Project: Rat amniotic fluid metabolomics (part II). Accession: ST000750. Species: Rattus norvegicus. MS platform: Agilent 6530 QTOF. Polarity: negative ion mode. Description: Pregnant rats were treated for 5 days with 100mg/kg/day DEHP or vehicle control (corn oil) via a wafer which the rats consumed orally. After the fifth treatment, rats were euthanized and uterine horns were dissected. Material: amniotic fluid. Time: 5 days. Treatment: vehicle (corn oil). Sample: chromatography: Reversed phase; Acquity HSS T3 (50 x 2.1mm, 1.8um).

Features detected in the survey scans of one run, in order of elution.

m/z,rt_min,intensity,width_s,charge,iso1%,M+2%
330.115,3.31,3.0e3,4,-,-,-
190.927,3.31,1.2e3,15,-,-,-
176.036,3.32,9.5e2,5,-,-,-
257.098,3.32,1.0e3,5,-,-,-
149.027,3.33,2.2e3,5,-,-,-
215.032,3.33,1.4e3,3,-,-,-
157.011,3.34,2.1e3,12,-,-,-
166.924,3.34,1.5e3,14,-,-,-
315.001,3.37,8.1e2,5,-,-,-
304.915,3.37,1.1e3,6,-,-,-
175.957,3.37,8.9e2,6,-,-,-
175.960,3.38,8.2e2,11,-,-,-
217.021,3.39,1.7e3,8,-,-,-
178.975,3.41,1.3e3,12,-,-,-
207.050,3.41,1.1e3,16,-,-,-
310.931,3.42,1.9e3,11,-,-,-
247.013,3.42,1.2e3,5,-,-,-
232.919,3.42,1.1e3,6,-,-,-
218.976,3.42,8.4e2,8,-,-,-
248.962,3.42,1.6e3,11,-,-,-
164.932,3.43,3.6e3,13,-,-,-
102.956,3.44,2.3e3,11,-,-,-
232.916,3.44,1.3e3,8,-,-,-
249.035,3.44,1.0e3,5,-,-,-
304.911,3.45,1.1e3,6,-,-,-
249.037,3.45,1.1e3,7,-,-,-
146.939,3.45,8.1e2,15,-,-,-
146.981,3.46,1.3e3,13,-,-,-
217.028,3.47,1.1e3,5,-,-,-
130.963,3.47,1.0e3,14,-,-,-
197.023,3.47,1.1e3,16,-,-,-
215.033,3.48,2.1e3,25,-,-,-
177.011,3.48,1.5e3,11,-,-,-
270.095,3.48,1.1e3,11,-,-,-
229.068,3.49,2.7e3,3,-,-,-
343.127,3.49,1.5e3,3,-,-,-
178.976,3.49,1.4e3,15,-,-,-
342.152,3.49,1.2e3,3,-,-,-
297.118,3.49,1.1e3,3,-,-,-
213.038,3.50,8.8e2,4,-,-,-
